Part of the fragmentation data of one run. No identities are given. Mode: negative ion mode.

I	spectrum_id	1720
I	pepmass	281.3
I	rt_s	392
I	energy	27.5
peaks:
97.0 46; 101.1 100; 150.0 193; 169.1 263; 183.2 26; 192.8 28; 219.1 196; 236.3 150;
237.1 325; 241.2 72; 253.1 91; 258.9 940; 262.7 999; 263.6 232; 264.5 96; 266.1 167;
271.2 452; 272.0 544; 273.0 328; 281.4 11
$$$$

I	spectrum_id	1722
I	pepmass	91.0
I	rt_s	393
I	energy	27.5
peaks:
59.0 49; 71.0 74; 89.0 28; 90.9 999
$$$$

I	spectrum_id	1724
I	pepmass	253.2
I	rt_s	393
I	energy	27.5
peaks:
90.7 15; 113.1 12; 120.8 14; 127.1 10; 131.1 12; 161.1 26; 166.3 21; 179.4 21;
197.1 14; 208.1 63; 209.0 49; 221.1 17; 229.9 20; 233.3 12; 234.8 999; 235.9 80;
239.3 17; 243.0 25; 243.9 94; 244.9 10; 253.2 194
$$$$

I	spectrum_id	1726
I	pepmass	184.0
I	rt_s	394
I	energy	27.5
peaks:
58.9 39; 68.9 215; 70.8 22; 85.0 31; 86.7 32; 89.0 475; 91.4 57; 92.0 26;
96.0 20; 97.0 14; 98.2 12; 99.1 36; 101.1 150; 109.0 79; 113.1 162; 123.1 125;
125.2 24; 136.9 26; 139.1 999; 140.1 172; 140.9 208; 143.3 41; 148.1 18; 153.0 47;
155.0 360; 157.0 24; 165.0 650; 166.0 166; 167.2 172; 174.0 41; 184.0 21
$$$$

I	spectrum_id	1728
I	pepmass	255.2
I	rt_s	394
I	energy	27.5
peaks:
139.0 31; 179.2 20; 191.9 21; 194.9 21; 197.1 17; 211.1 29; 212.0 20; 217.9 14;
232.8 11; 236.8 999; 237.9 97; 245.0 49; 246.1 88; 247.0 43; 255.1 413
$$$$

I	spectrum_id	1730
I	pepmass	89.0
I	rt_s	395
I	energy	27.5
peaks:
71.0 5; 88.9 999
$$$$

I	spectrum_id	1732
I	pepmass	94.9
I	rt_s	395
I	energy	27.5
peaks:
94.0 66; 94.9 999
$$$$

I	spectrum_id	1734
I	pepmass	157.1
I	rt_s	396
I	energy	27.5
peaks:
98.7 13; 101.0 18; 111.0 19; 113.0 94; 125.9 5; 127.2 19; 129.0 12; 137.9 11;
138.9 56; 157.1 999
$$$$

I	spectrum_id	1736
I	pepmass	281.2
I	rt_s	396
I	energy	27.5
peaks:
96.9 67; 115.2 36; 121.0 27; 202.3 31; 208.0 99; 218.8 39; 223.3 61; 236.0 37;
236.8 194; 238.0 72; 246.4 266; 254.4 261; 259.6 26; 262.1 36; 263.0 574; 264.3 54;
267.0 161; 270.8 28; 271.8 999; 272.7 374; 281.1 440
$$$$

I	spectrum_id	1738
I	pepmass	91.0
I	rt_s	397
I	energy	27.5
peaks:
59.0 48; 71.0 71; 89.0 27; 90.9 999
$$$$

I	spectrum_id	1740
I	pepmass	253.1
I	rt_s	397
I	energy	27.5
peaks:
151.1 20; 164.3 11; 179.2 24; 191.1 34; 208.0 35; 209.0 65; 224.2 18; 229.9 15;
234.2 203; 235.0 999; 236.0 79; 243.6 81; 244.6 35; 253.2 261
$$$$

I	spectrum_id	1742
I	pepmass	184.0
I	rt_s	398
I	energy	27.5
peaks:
56.8 83; 69.2 34; 71.2 80; 89.1 285; 91.9 40; 93.1 54; 96.0 137; 97.1 242;
98.9 104; 100.9 125; 102.1 44; 109.1 29; 122.1 19; 123.0 73; 125.1 151; 125.9 120;
133.0 30; 137.1 199; 139.0 999; 139.8 258; 141.2 440; 150.1 52; 151.9 28; 153.8 57;
155.5 307; 157.3 107; 162.8 36; 165.0 860; 165.8 177; 168.0 88
$$$$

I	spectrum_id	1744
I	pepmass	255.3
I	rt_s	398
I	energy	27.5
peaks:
122.1 12; 145.1 15; 169.1 18; 193.0 15; 198.9 21; 211.0 76; 214.1 13; 228.1 13;
232.9 22; 236.3 476; 236.9 999; 237.9 157; 238.5 37; 239.3 11; 242.4 16; 245.5 131;
246.6 147; 255.2 517
$$$$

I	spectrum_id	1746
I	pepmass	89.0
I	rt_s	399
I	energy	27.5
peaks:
71.0 7; 88.9 999
$$$$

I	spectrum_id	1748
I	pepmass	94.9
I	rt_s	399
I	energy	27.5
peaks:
94.9 999
$$$$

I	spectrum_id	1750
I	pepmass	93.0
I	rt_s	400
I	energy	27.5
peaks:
92.9 999
$$$$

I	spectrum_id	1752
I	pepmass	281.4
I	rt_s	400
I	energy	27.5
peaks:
111.1 69; 113.0 31; 143.0 110; 155.1 56; 166.1 88; 195.1 36; 209.4 153; 223.1 29;
235.1 81; 236.9 906; 238.2 138; 240.1 67; 248.9 25; 252.1 23; 256.0 81; 261.3 112;
262.4 162; 263.0 608; 264.2 122; 265.2 85; 265.9 116; 267.8 47; 271.9 613; 272.8 999;
273.7 123
$$$$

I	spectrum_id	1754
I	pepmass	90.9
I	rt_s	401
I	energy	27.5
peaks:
59.0 83; 70.9 84; 89.0 53; 90.9 999
$$$$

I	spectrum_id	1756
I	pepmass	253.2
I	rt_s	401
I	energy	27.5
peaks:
121.2 29; 149.0 14; 166.2 30; 179.1 24; 192.3 15; 196.0 34; 207.7 15; 209.1 135;
210.1 18; 216.8 15; 222.5 10; 224.2 32; 225.2 38; 226.1 62; 230.9 21; 231.8 108;
233.8 210; 235.0 999; 235.9 180; 236.8 43; 239.1 15; 239.9 10; 243.0 16; 244.1 50;
244.8 36; 253.1 209
$$$$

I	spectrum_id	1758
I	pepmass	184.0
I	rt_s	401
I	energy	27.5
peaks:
57.2 68; 68.8 67; 82.9 112; 87.9 29; 89.0 504; 98.1 79; 100.0 30; 101.1 50;
109.0 69; 109.9 25; 111.7 63; 122.2 70; 123.1 27; 124.1 43; 124.8 33; 128.7 16;
135.1 14; 139.0 999; 140.1 206; 141.1 141; 151.1 58; 153.0 46; 161.1 77; 165.0 757;
166.1 30; 166.9 112; 169.0 27
$$$$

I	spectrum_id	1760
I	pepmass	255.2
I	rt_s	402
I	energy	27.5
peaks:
101.0 14; 137.1 22; 147.1 14; 174.9 13; 179.0 17; 183.1 36; 192.7 31; 193.5 18;
195.1 23; 197.1 22; 211.1 120; 212.1 21; 227.0 70; 227.8 68; 232.4 12; 234.1 15;
235.0 51; 235.8 128; 236.9 999; 238.0 157; 241.3 56; 242.7 14; 244.9 47; 245.9 195;
246.8 53; 253.6 12; 255.1 949
$$$$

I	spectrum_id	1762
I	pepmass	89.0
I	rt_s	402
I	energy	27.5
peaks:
87.9 17; 88.9 999
$$$$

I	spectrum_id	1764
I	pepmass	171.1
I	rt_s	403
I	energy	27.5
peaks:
71.0 8; 73.0 7; 97.1 6; 99.0 15; 101.9 8; 108.9 20; 110.0 6; 123.4 12;
124.4 27; 125.1 67; 126.0 24; 126.9 221; 127.9 13; 129.1 13; 130.0 12; 139.2 12;
141.0 15; 143.0 8; 143.9 8; 151.0 24; 152.3 97; 153.1 136; 154.1 38; 171.2 999
$$$$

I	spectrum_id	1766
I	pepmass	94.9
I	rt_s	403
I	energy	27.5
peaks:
93.9 64; 94.9 999
$$$$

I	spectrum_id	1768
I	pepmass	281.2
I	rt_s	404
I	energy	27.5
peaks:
97.1 30; 105.0 41; 149.1 63; 164.1 193; 166.2 63; 180.0 30; 184.1 79; 193.1 60;
194.9 68; 197.1 86; 224.8 93; 231.0 40; 235.8 80; 236.9 402; 254.1 32; 258.4 69;
259.5 409; 261.6 238; 262.3 39; 263.1 999; 264.0 129; 266.0 145; 268.9 154; 271.0 202;
272.0 865; 272.7 299; 281.2 643
$$$$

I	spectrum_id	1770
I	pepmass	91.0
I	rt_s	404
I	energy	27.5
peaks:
58.9 40; 70.9 74; 88.9 44; 91.0 999
$$$$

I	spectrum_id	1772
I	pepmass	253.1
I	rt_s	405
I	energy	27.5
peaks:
94.9 12; 96.9 16; 111.9 12; 178.8 35; 182.0 32; 189.5 24; 207.1 26; 208.3 18;
209.1 70; 217.3 17; 222.4 48; 223.8 25; 225.3 81; 226.8 19; 230.6 18; 234.0 259;
234.9 999; 235.9 111; 240.3 27; 243.5 126; 245.0 49; 253.0 390
$$$$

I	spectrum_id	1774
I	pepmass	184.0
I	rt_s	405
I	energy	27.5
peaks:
68.9 98; 70.6 19; 87.0 43; 89.0 613; 91.8 18; 97.0 74; 99.1 51; 101.1 73;
111.2 14; 112.9 73; 121.1 60; 122.0 23; 124.9 188; 127.0 13; 137.3 49; 139.1 783;
140.0 217; 141.1 19; 143.2 18; 153.1 29; 154.1 34; 155.2 35; 156.2 13; 157.3 20;
163.3 17; 165.1 999; 165.9 140; 168.0 29; 184.0 73
$$$$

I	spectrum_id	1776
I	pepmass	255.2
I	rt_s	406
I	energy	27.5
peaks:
86.1 16; 88.7 18; 116.2 24; 137.0 18; 154.0 14; 184.1 11; 197.1 11; 198.1 14;
210.2 41; 211.0 107; 219.0 33; 227.2 56; 232.9 27; 235.9 164; 236.9 999; 238.1 20;
239.3 11; 240.2 18; 245.2 71; 246.2 61; 255.2 307
$$$$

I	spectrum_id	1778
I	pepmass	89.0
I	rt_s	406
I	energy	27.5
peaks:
59.0 6; 70.9 6; 89.0 999
$$$$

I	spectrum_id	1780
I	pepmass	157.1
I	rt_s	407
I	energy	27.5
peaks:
95.1 19; 101.0 39; 111.0 17; 112.9 63; 114.9 6; 127.0 9; 138.2 18; 139.1 61;
140.1 8; 157.1 999
$$$$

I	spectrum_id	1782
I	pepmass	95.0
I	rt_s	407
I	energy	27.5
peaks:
94.0 82; 95.0 999
$$$$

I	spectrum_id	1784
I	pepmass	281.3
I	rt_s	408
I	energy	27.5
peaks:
135.0 36; 155.1 34; 197.0 194; 208.9 76; 219.1 62; 221.3 37; 224.9 24; 235.0 72;
236.2 47; 237.1 305; 248.7 110; 251.1 44; 252.3 175; 253.1 81; 258.6 462; 259.6 125;
261.9 94; 263.2 999; 265.8 98; 267.9 52; 271.7 258; 272.5 130; 273.1 143; 277.0 83;
281.2 154
$$$$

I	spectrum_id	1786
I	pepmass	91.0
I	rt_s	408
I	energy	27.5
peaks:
59.0 48; 71.0 87; 88.9 45; 91.0 999
$$$$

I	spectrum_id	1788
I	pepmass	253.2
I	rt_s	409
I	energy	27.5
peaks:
89.1 18; 131.0 39; 133.2 12; 161.0 10; 165.1 18; 178.9 20; 181.9 16; 190.9 52;
209.0 117; 224.1 10; 226.4 20; 231.1 217; 232.6 98; 233.7 329; 234.9 999; 236.0 95;
239.9 31; 243.0 191; 243.8 180; 244.6 153; 253.2 66
$$$$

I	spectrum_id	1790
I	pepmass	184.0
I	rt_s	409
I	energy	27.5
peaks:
57.1 130; 68.9 70; 89.0 518; 92.0 30; 94.9 39; 97.3 55; 101.3 41; 102.0 32;
113.0 29; 121.2 53; 122.0 36; 122.9 59; 124.0 11; 125.0 37; 134.9 94; 137.1 77;
139.2 984; 140.1 98; 141.1 193; 141.8 17; 150.9 83; 155.0 81; 164.9 999; 166.2 141;
167.1 21; 168.0 65
$$$$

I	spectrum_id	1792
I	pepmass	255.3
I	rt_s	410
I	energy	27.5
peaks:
136.8 18; 141.1 23; 155.4 59; 167.0 13; 183.1 24; 211.1 37; 212.2 13; 223.2 35;
226.3 19; 232.5 19; 233.6 38; 234.2 15; 236.0 170; 237.0 999; 238.0 42; 238.9 39;
240.3 45; 241.3 48; 244.6 48; 245.8 198; 246.9 132; 255.1 813
$$$$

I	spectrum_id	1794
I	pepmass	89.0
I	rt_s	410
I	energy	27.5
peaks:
89.0 999
$$$$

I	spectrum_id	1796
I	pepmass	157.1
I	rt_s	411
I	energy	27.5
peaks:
98.0 5; 99.0 11; 100.9 18; 112.0 11; 113.1 53; 113.9 17; 125.0 15; 127.9 6;
129.1 25; 137.9 47; 139.1 82; 139.9 8; 157.2 999
$$$$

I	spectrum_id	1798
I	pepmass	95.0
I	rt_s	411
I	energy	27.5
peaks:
94.0 109; 94.9 999
$$$$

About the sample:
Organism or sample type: Rattus norvegicus
Instrument: Thermo Q Exactive Orbitrap
This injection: method: negative mode, reversed phase C18-PFP; material: brain tissue; chromatography: Reversed phase; ACE Excel 2 C18-PFP (100 x 2.1mm, 2um)
Data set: Cocaine administration and withdrawal
Repository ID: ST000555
